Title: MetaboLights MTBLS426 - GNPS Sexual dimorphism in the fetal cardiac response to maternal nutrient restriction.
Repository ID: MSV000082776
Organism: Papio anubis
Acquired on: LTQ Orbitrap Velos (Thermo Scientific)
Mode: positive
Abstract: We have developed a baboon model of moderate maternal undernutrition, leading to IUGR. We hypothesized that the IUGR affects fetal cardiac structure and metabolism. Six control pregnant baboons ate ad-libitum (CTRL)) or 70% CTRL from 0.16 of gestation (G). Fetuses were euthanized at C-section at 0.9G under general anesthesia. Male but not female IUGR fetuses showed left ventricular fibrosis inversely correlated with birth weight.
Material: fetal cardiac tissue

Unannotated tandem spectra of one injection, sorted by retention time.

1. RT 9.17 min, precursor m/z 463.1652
Abundant (20-100%): 407.102 351.039 275.008 463.164
Low abundance (0-5%): 147.117

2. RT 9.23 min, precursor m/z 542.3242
Abundant (20-100%): 524.402 184.143 525.438
Less abundant (5-20%): 497.357 484.372 507.473 327.356
Low abundance (0-5%): 323.343

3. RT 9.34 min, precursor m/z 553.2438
Abundant (20-100%): 495.267 481.361
Less abundant (5-20%): 535.439 493.299 516.359 323.257 368.134 509.268 523.221
Low abundance (0-5%): 436.074 443.401 511.090 444.790 416.288

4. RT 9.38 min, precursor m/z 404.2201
Abundant (20-100%): 386.245 387.393 360.154 361.009 381.392 344.107 341.144 369.312 278.253 330.274
Less abundant (5-20%): 345.267 375.846 269.253 151.008 209.091 98.986 236.270 340.261 134.931 141.099 388.323 304.318

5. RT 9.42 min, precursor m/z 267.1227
Abundant (20-100%): 119.050 249.178 131.071 113.005
Less abundant (5-20%): 94.994 244.147 137.030 226.179 75.098
Low abundance (0-5%): 209.173 231.197 69.045 203.246 223.094 151.135 133.160 83.062

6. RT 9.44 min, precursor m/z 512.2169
Abundant (20-100%): 494.447 495.371 486.063 454.452 504.052
Less abundant (5-20%): 437.415 483.396 500.945 467.264 452.436 327.821 371.296 227.275 498.918 480.419 470.043 312.363 341.710 502.805 367.042 212.162 467.958

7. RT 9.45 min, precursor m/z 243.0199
Abundant (20-100%): 98.975 173.037 175.187

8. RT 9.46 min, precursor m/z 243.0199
Abundant (20-100%): 225.115 183.142 217.141
Less abundant (5-20%): 226.193 189.217 200.241 201.059 141.945 224.054 184.069 121.126 219.977 195.010
Low abundance (0-5%): 96.959 172.141 159.054 127.125

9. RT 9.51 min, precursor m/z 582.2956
Abundant (20-100%): 564.435 523.269 495.337 565.284 570.712 510.444 501.298 422.274 463.275 573.481 457.468 379.111 184.056 293.155 260.174
Less abundant (5-20%): 504.510 507.276 362.212 494.348 490.332 526.285 452.285

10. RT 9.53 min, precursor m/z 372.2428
Abundant (20-100%): 355.259 354.155 356.104 312.119 260.277 331.161 283.103 327.208 147.016
Less abundant (5-20%): 330.349 336.041 310.910 231.180 157.098 242.190 241.164 350.901 321.700 102.073 345.736 202.954 259.168

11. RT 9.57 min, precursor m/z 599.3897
Abundant (20-100%): 298.173 499.354 216.062 184.115 467.431 385.284 302.285
Less abundant (5-20%): 459.390 159.097 242.163 166.148
Low abundance (0-5%): 581.574

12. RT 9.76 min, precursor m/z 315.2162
Abundant (20-100%): 187.119 297.206 269.213
Less abundant (5-20%): 255.194 213.129 155.126 273.138 256.071 83.030 293.304 212.188 85.077 192.069
Low abundance (0-5%): 183.857 256.980 291.254 241.176 287.148 243.283 193.204 195.196 266.296

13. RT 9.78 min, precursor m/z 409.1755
Abundant (20-100%): 391.295 392.360 349.188
Less abundant (5-20%): 373.451 263.265 154.041 378.205 375.351 364.451 267.183 195.190 365.281 356.378 363.421 335.226 345.360 366.752 384.910 279.710 210.186
Low abundance (0-5%): 383.376 255.100

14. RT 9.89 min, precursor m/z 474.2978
Abundant (20-100%): 387.253 456.478 457.455 451.232 415.231 429.790 455.669 423.889 445.061 438.422 439.444 465.916
Less abundant (5-20%): 433.255 398.421 431.331 425.282 440.196 386.177 412.394 428.945 397.323 426.409

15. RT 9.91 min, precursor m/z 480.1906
Abundant (20-100%): 463.283 471.987 462.479
Less abundant (5-20%): 422.418 435.469 420.398 302.808 423.517 385.795
Low abundance (0-5%): 339.311 421.194 445.420 464.749 179.079 448.357 155.098 461.540

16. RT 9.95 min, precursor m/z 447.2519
Abundant (20-100%): 429.424 431.272 289.282 85.120 430.507 307.310 391.235 424.387
Less abundant (5-20%): 383.388 149.089 396.745 229.209 284.162 347.272 421.093 403.198 395.861 401.432 387.130 447.248 365.176 343.115

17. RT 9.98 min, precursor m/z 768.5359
Abundant (20-100%): 467.433 385.386 585.529
Less abundant (5-20%): 302.272 750.830 468.452 586.585 670.753 707.727 284.192 485.467 627.837 202.062 724.440 277.144
Low abundance (0-5%): 184.114 733.464 751.691 543.510 732.700 725.352 602.427

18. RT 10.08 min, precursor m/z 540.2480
Abundant (20-100%): 495.295
Less abundant (5-20%): 522.407 488.175 523.532
Low abundance (0-5%): 184.106 495.933 494.352

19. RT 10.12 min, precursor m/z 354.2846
Abundant (20-100%): 103.011 175.157 336.327
Less abundant (5-20%): 337.361 346.290 294.284
Low abundance (0-5%): 308.255 322.371 309.370 295.087 208.223 262.203 123.096

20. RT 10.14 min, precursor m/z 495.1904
Abundant (20-100%): 439.129 369.183 495.191 313.120 195.042 181.026
Less abundant (5-20%): 283.110 127.016 383.062 179.046 209.058
Low abundance (0-5%): 227.046 185.183 134.023

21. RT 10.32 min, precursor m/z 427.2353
Abundant (20-100%): 269.202 409.268 287.209
Less abundant (5-20%): 129.013 367.118 368.036 369.201 185.130 110.938 315.304 383.027 418.464 385.154
Low abundance (0-5%): 141.133 279.234 203.102 251.258 401.053

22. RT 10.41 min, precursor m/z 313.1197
Abundant (20-100%): 256.978 295.185 271.176 83.063 253.161
Less abundant (5-20%): 175.053 296.196 227.052 225.128 277.129 271.816 169.079 285.342 207.163 256.083 246.915
Low abundance (0-5%): 266.248 130.997 71.086 213.078 283.136 254.164

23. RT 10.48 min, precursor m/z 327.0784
Abundant (20-100%): 251.011 309.303 295.274 291.339 267.035 105.012
Less abundant (5-20%): 268.089 201.178 285.188 271.257 269.254 284.125 219.188 135.074 173.138 221.165 281.241 283.129 308.242 211.198 147.179 171.199

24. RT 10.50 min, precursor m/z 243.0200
Abundant (20-100%): 225.162 201.119 183.146 226.226
Less abundant (5-20%): 211.227 149.008 215.261 220.081 169.202 138.985 153.182 200.199 202.108 125.077 218.137 181.216
Low abundance (0-5%): 155.177 133.099 159.033

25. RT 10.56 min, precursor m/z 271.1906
Abundant (20-100%): 253.127 167.105 235.289 210.772 229.223 217.170
Less abundant (5-20%): 225.288 233.282 161.134 227.261 159.059 239.184 126.950 257.267 243.189 185.049 121.060 254.272 112.981 179.175 183.164 226.254

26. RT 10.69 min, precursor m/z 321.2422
Abundant (20-100%): 251.133 303.293
Less abundant (5-20%): 261.263 252.248 263.234
Low abundance (0-5%): 149.058 221.097 285.218 268.722 213.102

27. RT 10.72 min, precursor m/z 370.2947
Abundant (20-100%): 314.157 311.242 313.136 209.175
Less abundant (5-20%): 191.244 85.088 352.369 312.245 353.407 241.257 227.183
Low abundance (0-5%): 144.159 270.183 157.050

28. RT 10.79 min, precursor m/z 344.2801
Abundant (20-100%): 285.160
Less abundant (5-20%): 85.067 183.223 327.180 302.987 326.321

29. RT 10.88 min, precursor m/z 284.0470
Abundant (20-100%): 243.020 225.010 261.030
Low abundance (0-5%): 284.047 244.021

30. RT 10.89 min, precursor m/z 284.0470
Abundant (20-100%): 243.096 266.218 224.136 225.031 241.958 261.101 226.269
Less abundant (5-20%): 177.166 209.115 238.235 195.170 141.127 112.100 249.279 172.179 202.008 165.112 206.000 170.142 259.299 200.115 223.002

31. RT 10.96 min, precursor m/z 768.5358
Abundant (20-100%): 768.536 184.169 467.348
Less abundant (5-20%): 385.270 102.091 668.447
Low abundance (0-5%): 302.196 585.371 166.158 184.074 190.190 660.409 202.108 622.997 146.856 213.217 399.881 233.931 484.691 121.085 379.059 381.830

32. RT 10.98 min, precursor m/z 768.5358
Abundant (20-100%): 467.481 385.239 668.584 184.152
Less abundant (5-20%): 585.443 468.480 302.367 750.544 367.376
Low abundance (0-5%): 586.500 725.235 737.753 724.482 386.371 708.813 519.320 466.228

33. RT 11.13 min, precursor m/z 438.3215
Abundant (20-100%): 420.364 421.429 217.185 253.165 213.021 338.201 277.325 136.946 378.227
Less abundant (5-20%): 404.275 377.300 349.296 295.302 426.337 364.419 397.458 294.226 415.394 322.135 317.136 235.192 113.099

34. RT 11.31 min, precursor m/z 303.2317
Abundant (20-100%): 285.352 267.324 286.291
Less abundant (5-20%): 243.123 201.202 261.230 239.292 257.287 203.207 241.293 173.145
Low abundance (0-5%): 225.200 244.112 240.271 215.252

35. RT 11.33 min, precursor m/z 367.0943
Abundant (20-100%): 309.052 349.346 340.116 307.131 308.163 325.237
Less abundant (5-20%): 350.294 331.342 175.110 111.103 341.114 199.192 133.033 332.343 113.021 259.242 215.206 179.070 153.094 293.238 321.161
Low abundance (0-5%): 358.881

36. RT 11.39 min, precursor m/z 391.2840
Abundant (20-100%): 148.970 279.164 166.983 113.082
Less abundant (5-20%): 261.279 374.436 373.421

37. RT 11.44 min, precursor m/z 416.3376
Abundant (20-100%): 237.198 219.254 255.283 339.320 398.290 194.209
Less abundant (5-20%): 371.395 256.322 316.178 399.347 220.212 357.260 97.088 211.240 330.232 144.965 407.861 137.078 121.135 149.174 340.382 374.093

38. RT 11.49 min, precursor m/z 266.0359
Abundant (20-100%): 243.020 224.979 261.030 225.009 223.978
Less abundant (5-20%): 98.003 225.214
Low abundance (0-5%): 215.771 229.775

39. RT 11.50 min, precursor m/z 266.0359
Abundant (20-100%): 242.988 224.988
Less abundant (5-20%): 248.270 261.083 207.215 166.118 224.017 181.091 249.214
Low abundance (0-5%): 192.226 188.226 239.792 151.150 221.150 225.958 241.003 176.981

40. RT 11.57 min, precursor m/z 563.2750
Abundant (20-100%): 554.554 481.092 545.157 550.264 490.513 551.724 532.443 497.003 528.330 274.109 464.063 502.591 409.246 519.094 503.588 494.154 545.891 492.422 184.059 498.299 537.183 520.036

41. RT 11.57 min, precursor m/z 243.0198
Abundant (20-100%): 98.975 159.022 130.159 147.060 201.019 147.915 130.028

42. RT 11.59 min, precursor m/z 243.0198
Abundant (20-100%): 225.096
Less abundant (5-20%): 183.141 201.067 200.038 226.150 224.210 201.957 145.188 204.988
Low abundance (0-5%): 199.173 215.218 203.007

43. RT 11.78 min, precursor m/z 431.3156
Abundant (20-100%): 395.350 413.394 390.246
Less abundant (5-20%): 408.246 377.450
Low abundance (0-5%): 367.347 320.991

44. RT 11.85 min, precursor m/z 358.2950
Abundant (20-100%): 299.216
Less abundant (5-20%): 85.049 197.208 341.346 300.325
Low abundance (0-5%): 340.239 154.841 349.234

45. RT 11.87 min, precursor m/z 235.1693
Abundant (20-100%): 217.183 123.069 193.095 165.125
Less abundant (5-20%): 159.152 179.082 139.136 135.045 96.954 151.166 199.229 118.153 137.127 147.186
Low abundance (0-5%): 110.988 161.158 163.205

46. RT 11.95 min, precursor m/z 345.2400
Abundant (20-100%): 286.125 327.295 285.166 304.145 303.212 328.295
Less abundant (5-20%): 203.114 107.101 217.176 225.270 226.159 313.261 253.181 197.074 262.971 261.164 325.966
Low abundance (0-5%): 302.195 340.261 275.187 336.020 213.080

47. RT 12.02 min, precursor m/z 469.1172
Abundant (20-100%): 409.279 427.339 413.216
Less abundant (5-20%): 451.515 445.271 395.304 386.346 410.262 414.206 428.306 426.311
Low abundance (0-5%): 425.310 441.373 431.442 423.312 283.223 429.092

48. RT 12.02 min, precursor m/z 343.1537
Abundant (20-100%): 287.067 243.020 284.047 225.010 283.109 261.029 240.233 302.054 175.015 325.221
Less abundant (5-20%): 103.096 123.098

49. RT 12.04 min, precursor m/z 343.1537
Abundant (20-100%): 284.163 325.272 287.260
Less abundant (5-20%): 283.207 302.199 285.087 281.166 286.121 146.996 315.863 311.198 181.094
Low abundance (0-5%): 237.273 231.169 239.245 255.091

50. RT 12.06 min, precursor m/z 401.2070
Abundant (20-100%): 383.298 265.184 345.271 309.364
Less abundant (5-20%): 341.329 344.212 357.287 384.308 225.177 380.238 364.215 92.986
Low abundance (0-5%): 227.094 347.398 356.322 382.238 392.676 153.112 173.121

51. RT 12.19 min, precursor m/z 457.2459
Abundant (20-100%): 439.305 399.710 358.265 397.297 449.667 426.725
Less abundant (5-20%): 415.295 413.158 270.222 391.109 400.669 334.920 393.932 432.165 381.338 283.210 430.941 419.347 440.332 350.410 184.078 427.718

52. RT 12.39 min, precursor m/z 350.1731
Abundant (20-100%): 136.016 333.386 256.242
Less abundant (5-20%): 290.216 291.300 234.254 334.175 309.317 176.107 255.306 324.156 314.744
Low abundance (0-5%): 292.286 150.165 239.227 252.171

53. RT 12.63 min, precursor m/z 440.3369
Abundant (20-100%): 423.434 219.185 340.771 243.252 145.055 279.313 381.403 237.271 261.256 422.276
Less abundant (5-20%): 135.105 382.256 147.180 149.071 137.112 173.154 144.100 307.354 121.119 201.171 163.104 187.137

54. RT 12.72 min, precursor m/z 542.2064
Abundant (20-100%): 184.007 524.391 525.363
Less abundant (5-20%): 507.460 496.513
Low abundance (0-5%): 440.292 455.780 489.472 510.433 441.448 533.836

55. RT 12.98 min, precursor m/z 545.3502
Abundant (20-100%): 459.191 459.907 445.360 478.388 489.490
Less abundant (5-20%): 479.063 414.944 527.311 515.204 485.308 536.856 490.269 473.533 421.211 533.454 486.234 314.247 294.922 362.321 481.343 256.282
Low abundance (0-5%): 431.394

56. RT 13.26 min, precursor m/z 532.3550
Abundant (20-100%): 487.407 431.298
Less abundant (5-20%): 515.453
Low abundance (0-5%): 375.311

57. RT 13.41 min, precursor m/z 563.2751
Abundant (20-100%): 545.334 509.880 503.442 519.439
Less abundant (5-20%): 555.284 531.972 525.949 421.710 489.253 281.283 463.006 485.897 487.132 496.544 133.012 535.186 543.502 449.318 546.391 434.357 273.740 513.451

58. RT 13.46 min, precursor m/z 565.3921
Abundant (20-100%): 503.213 465.957
Less abundant (5-20%): 497.518

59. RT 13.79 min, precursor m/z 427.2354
Abundant (20-100%): 269.209 287.251
Less abundant (5-20%): 409.445 367.150 315.341 129.047 185.187 336.210 369.243 383.186 405.056 368.173
Low abundance (0-5%): 395.350 355.340 385.182 286.266 377.377 386.189 111.054 297.343 418.262

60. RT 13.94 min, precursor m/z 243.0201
Abundant (20-100%): 225.220 183.185 199.054
Less abundant (5-20%): 201.129 219.122 226.208 200.168 124.082 187.130 220.093
Low abundance (0-5%): 155.197 201.987

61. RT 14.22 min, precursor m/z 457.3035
Abundant (20-100%): 399.254 448.386
Less abundant (5-20%): 439.298 440.278 169.968 395.284 425.485
Low abundance (0-5%): 413.150 397.269 429.199 381.340 373.372 449.539

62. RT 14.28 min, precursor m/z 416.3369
Abundant (20-100%): 357.314 339.295 144.997 237.204 219.191
Less abundant (5-20%): 255.222 283.271 102.961 269.291 241.235 143.963
Low abundance (0-5%): 297.179 149.154 227.133 167.128 399.403 204.172 153.084 398.370 356.259

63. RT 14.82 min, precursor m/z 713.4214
Abundant (20-100%): 499.403 216.090 298.221 581.492
Less abundant (5-20%): 416.429 500.450 538.556
Low abundance (0-5%): 217.018 582.569 158.978 459.425 299.274
